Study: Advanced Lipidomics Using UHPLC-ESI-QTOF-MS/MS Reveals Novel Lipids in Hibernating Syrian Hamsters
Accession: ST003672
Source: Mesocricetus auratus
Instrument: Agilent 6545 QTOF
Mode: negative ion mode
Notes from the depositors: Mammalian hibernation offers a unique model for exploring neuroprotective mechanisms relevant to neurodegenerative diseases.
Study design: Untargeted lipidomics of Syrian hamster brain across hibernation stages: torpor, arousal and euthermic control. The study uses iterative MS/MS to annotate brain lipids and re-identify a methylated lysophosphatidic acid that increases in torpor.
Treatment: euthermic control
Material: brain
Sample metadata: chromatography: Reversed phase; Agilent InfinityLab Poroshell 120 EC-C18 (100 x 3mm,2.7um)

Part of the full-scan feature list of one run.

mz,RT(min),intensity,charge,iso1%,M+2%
613.387,4.36,1.1e3,-,-,-
477.357,4.37,6.0e3,1,30,-
529.349,4.37,3.8e3,1,30,-
451.338,4.37,2.6e3,1,35,-
528.352,4.37,1.6e3,-,-,-
411.284,4.37,1.0e3,-,-,-
407.281,4.38,7.0e3,1,31,-
812.507,4.38,4.5e3,1,45,-
655.586,4.38,2.3e3,1,43,-
513.353,4.38,1.6e3,-,-,-
848.560,4.38,1.2e3,1,55,-
814.521,4.39,3.4e3,1,43,-
471.333,4.39,2.0e3,1,27,-
383.316,4.39,2.0e3,-,-,-
403.264,4.39,1.5e3,-,-,-
401.337,4.40,4.8e3,1,26,-
523.363,4.40,1.1e3,-,-,-
419.295,4.41,2.5e3,-,-,-
786.526,4.41,1.1e3,1,55,-
830.517,4.41,4.2e3,1,44,-
667.586,4.41,1.1e3,-,-,-
763.506,4.41,9.8e2,-,-,-
460.329,4.42,5.2e3,1,19,-
689.557,4.42,1.2e3,-,-,-
387.311,4.42,1.1e3,-,-,-
409.277,4.43,8.4e3,1,29,14
397.331,4.43,3.6e3,-,-,-
703.572,4.43,1.6e3,1,62,-
825.515,4.43,9.9e2,1,65,-
510.341,4.44,6.5e3,-,-,-
509.347,4.44,1.8e3,-,-,-
455.278,4.45,1.3e3,-,-,-
691.552,4.45,1.3e3,-,-,-
465.356,4.46,2.4e3,1,30,-
543.389,4.46,1.1e3,-,-,-
426.321,4.46,1.1e3,-,-,-
394.318,4.48,1.1e3,-,-,-
445.316,4.49,1.4e3,-,-,-
270.251,4.49,1.1e3,-,-,-
381.246,4.49,9.7e2,-,-,-
310.274,4.50,5.3e3,-,-,-
149.978,4.50,2.3e3,-,-,-
822.540,4.50,1.8e3,1,46,-
707.508,4.53,1.0e3,1,54,-
493.351,4.54,1.7e3,1,32,-
317.284,4.54,1.2e3,-,-,-
1062.018,4.55,1.5e3,2,111,-
361.311,4.56,5.5e3,1,30,-
431.337,4.56,5.4e3,1,30,-
839.525,4.56,1.2e3,-,-,-
369.336,4.56,2.3e3,1,33,-
477.357,4.57,7.6e3,-,-,-
518.298,4.57,1.0e3,-,-,-
469.352,4.58,2.2e3,1,28,-
543.383,4.59,6.2e3,1,31,12
606.378,4.59,2.6e3,1,55,-
792.502,4.59,1.2e3,1,50,-
478.360,4.60,2.4e3,-,-,-
629.399,4.60,2.2e3,1,34,-
579.360,4.60,1.8e3,-,-,-
657.375,4.60,1.2e3,-,-,-
517.297,4.62,2.1e3,-,-,-
798.527,4.62,1.5e3,1,52,-
110.007,4.62,9.6e2,-,-,-
822.531,4.64,1.0e3,-,-,-
569.399,4.66,2.5e3,1,36,-
818.516,4.66,1.6e3,-,-,-
398.334,4.66,1.3e3,-,-,-
571.434,4.66,1.1e3,1,50,-
632.394,4.66,1.2e3,1,51,-
349.311,4.67,1.5e3,-,-,-
889.508,4.67,1.3e3,1,53,-
802.517,4.68,2.0e3,1,46,-
786.516,4.68,1.0e3,-,-,-
391.322,4.68,9.8e2,-,-,-
846.546,4.69,1.0e3,-,-,-
475.342,4.71,3.9e3,1,41,-
581.404,4.71,2.8e3,1,41,-
397.311,4.71,2.4e3,1,41,-
102.974,4.71,1.0e3,-,-,-
167.975,4.71,9.8e2,-,-,-
915.596,4.71,2.3e3,-,-,-
848.564,4.71,2.1e3,1,48,-
387.326,4.71,1.2e3,-,-,-
786.500,4.73,1.1e3,1,54,-
917.538,4.75,4.9e3,1,60,21
479.372,4.75,2.7e3,1,32,-
457.352,4.75,1.6e3,1,39,-
102.964,4.75,1.3e3,-,-,-
414.358,4.76,3.1e3,1,36,-
915.522,4.76,1.0e3,1,57,-
901.543,4.77,2.8e3,1,59,21
361.311,4.78,1.6e3,-,-,-
405.285,4.78,1.1e3,-,-,-
903.465,4.79,1.2e3,2,78,-
899.527,4.81,1.6e3,1,48,-
794.498,4.81,2.1e3,1,57,-
1229.579,4.82,1.2e3,2,97,-
440.374,4.83,3.5e3,1,37,-
750.480,4.84,2.3e3,1,59,-
